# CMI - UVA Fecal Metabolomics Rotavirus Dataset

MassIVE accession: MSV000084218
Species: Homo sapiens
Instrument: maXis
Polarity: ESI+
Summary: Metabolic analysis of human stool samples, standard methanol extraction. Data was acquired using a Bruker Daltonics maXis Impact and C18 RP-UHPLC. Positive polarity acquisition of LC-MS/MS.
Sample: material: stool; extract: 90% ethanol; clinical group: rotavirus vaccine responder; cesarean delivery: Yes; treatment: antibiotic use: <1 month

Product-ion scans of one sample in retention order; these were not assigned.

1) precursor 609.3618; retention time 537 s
strong (>30%): 609.3635
medium (5-30%): 183.0655 117.0875 607.3500 153.0932
weak (<5%): 195.8029 113.0608 607.5461 155.0351 167.0685 97.1009 307.1029 189.1307 162.9031

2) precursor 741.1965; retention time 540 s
strong (>30%): 299.0636 117.0909 359.0307
medium (5-30%): 355.0734 300.0646 239.0971 149.0463 175.1346 167.0554 225.0452 415.0368 503.1064 281.0521 115.0778

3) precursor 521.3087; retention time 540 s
strong (>30%): 521.3106
medium (5-30%): 167.0546 281.0487 223.0539 302.0636 239.0977 140.0436 240.8843 215.8915 83.0195 436.1616 353.1531 418.7803 363.1220

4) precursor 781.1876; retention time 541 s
strong (>30%): 693.9918 781.1962 175.1328
medium (5-30%): 371.1065 115.0763 373.0988 182.9717 244.9213 243.9434 233.1824 359.0374 563.0787 225.0445 285.0113

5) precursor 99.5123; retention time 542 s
strong (>30%): 88.0038 97.0089 98.0032
medium (5-30%): 89.0014 78.9994 82.1018 91.9894
weak (<5%): 88.9740

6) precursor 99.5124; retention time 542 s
strong (>30%): 97.0095 88.0034
medium (5-30%): 98.0052 89.0018

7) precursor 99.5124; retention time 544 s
strong (>30%): 97.0099
medium (5-30%): 88.0018 80.9954 98.0107

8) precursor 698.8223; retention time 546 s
strong (>30%): 117.0900 409.2664 81.0306 467.3072 496.3287 447.2932 389.2520 215.1463 438.7910 175.1337 679.4644 99.0796 438.2921 186.1270

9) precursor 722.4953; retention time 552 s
strong (>30%): 663.4595 495.2683 327.0761 439.2088 664.4518 383.1403
medium (5-30%): 607.3837 251.0472 496.2674 608.3993 328.0907 440.2072 551.3292 685.4401

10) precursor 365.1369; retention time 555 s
strong (>30%): 365.1396
medium (5-30%): 114.0605 302.9851 115.0754 254.9079 200.8590 239.1237 101.0615 232.0936 362.2322 253.1415
weak (<5%): 249.2079

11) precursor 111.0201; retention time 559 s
strong (>30%): 97.0100 106.0147 88.0035
medium (5-30%): 89.0023 109.0205 78.9986 98.0059 107.0136 84.9937 92.9991
weak (<5%): 104.8616 91.9865 96.9149 100.9497

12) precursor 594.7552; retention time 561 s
strong (>30%): 310.3115 108.0865 175.1349 117.0925 137.1063 87.0450 115.0769 81.0304
medium (5-30%): 99.0802 166.1284 357.0658 118.0961 81.0691 299.0597

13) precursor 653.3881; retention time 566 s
strong (>30%): 653.3849
medium (5-30%): 337.1063 338.1108 117.0893
weak (<5%): 186.1221 228.1495 159.9421 582.8970 311.3077 353.2048 650.4562 650.6692 166.1314 280.8722

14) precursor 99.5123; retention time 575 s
strong (>30%): 97.0115 88.0035 78.9981
medium (5-30%): 93.0049 98.0019 88.9996

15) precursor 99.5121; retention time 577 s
strong (>30%): 97.0088
medium (5-30%): 87.9974 89.0037 97.9523
weak (<5%): 88.0644

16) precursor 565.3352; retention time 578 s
strong (>30%): 565.3391
medium (5-30%): 310.3118 327.3389 282.2734 89.0599
weak (<5%): 281.2952 280.2618 311.3168 244.8266 225.0477 307.3247 395.2357 519.3403 301.8736

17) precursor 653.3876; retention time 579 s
strong (>30%): 653.3870
medium (5-30%): 337.1067 632.6496 99.0798
weak (<5%): 197.0792 338.1054 264.2709 215.0320 136.0694 199.0575 342.9941 191.1644 594.5067 191.1398

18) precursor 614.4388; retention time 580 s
strong (>30%): 108.0860 195.1520 115.0775 166.1293
medium (5-30%): 87.0440 175.1330 611.3547 137.1061 117.0941 81.0332 331.2097 186.1219 206.1372 214.1404

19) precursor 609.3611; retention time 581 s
strong (>30%): 609.3619
medium (5-30%): 108.0852 117.0923 87.0461 99.0816 271.1553 233.1885 177.1170 447.2972 155.0385
weak (<5%): 199.0591 228.1062 372.1130 607.5771

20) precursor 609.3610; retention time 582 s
strong (>30%): 609.3641
medium (5-30%): 108.0870 99.0797 175.1342 117.0892 115.0774 359.1653 157.1245
weak (<5%): 87.0428 137.1067 83.0873 233.1775 183.0614 81.0293

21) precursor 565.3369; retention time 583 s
strong (>30%): 565.3347
medium (5-30%): 310.3092 282.2776
weak (<5%): 299.3070 373.9228 327.3369 139.0381 235.1700 271.1244 210.9901 563.3188 265.2522 199.0913 223.0709

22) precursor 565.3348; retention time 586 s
strong (>30%): 565.3364
medium (5-30%): 310.3069 282.2786 283.2734 563.4283 299.3054
weak (<5%): 297.1416 140.0865 562.3809 240.8378 185.1476 525.4175 233.1505 137.0551

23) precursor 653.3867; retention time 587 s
strong (>30%): 653.3862
medium (5-30%): 337.1068
weak (<5%): 117.0923 264.2766 121.0633 389.2415 206.1453 581.3390 123.0794 505.3412 93.9553 265.2315 174.9924 233.0957

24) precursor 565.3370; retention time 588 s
strong (>30%): 565.3358
medium (5-30%): 310.3145 282.2804 265.2523
weak (<5%): 563.3774 299.3116 283.2762 154.0643 265.1399 311.3116 145.0135 494.2382 307.1511 87.0340

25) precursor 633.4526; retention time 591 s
strong (>30%): 108.0851 87.0427 186.1249 117.0904 166.1265 137.1049 175.1362 157.1057 167.0590 81.0303 99.0799 101.0961 115.0752 195.1523

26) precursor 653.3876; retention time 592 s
strong (>30%): 653.3860
medium (5-30%): 337.1026 183.0984 309.1533 650.4353 211.1765
weak (<5%): 87.0434 608.4031 287.1113 97.1005 243.0869 273.1353 638.0282 258.1139

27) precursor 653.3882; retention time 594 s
strong (>30%): 653.3885
medium (5-30%): 337.1016 264.2682 233.1758
weak (<5%): 282.2791 649.7634 115.0775 304.9139 113.0578 229.1485 261.0107 286.8907 581.2996 632.6271

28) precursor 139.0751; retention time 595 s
strong (>30%): 139.0777
medium (5-30%): 116.9735 126.0345 79.0191 94.0635
weak (<5%): 126.9698 116.9535 112.0462

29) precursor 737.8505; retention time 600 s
strong (>30%): 186.1253 409.2688 438.2869 99.0814 81.0304 467.3111 583.8929 331.2163 496.3407 438.7846 467.8106 612.4130 611.4205 313.2054
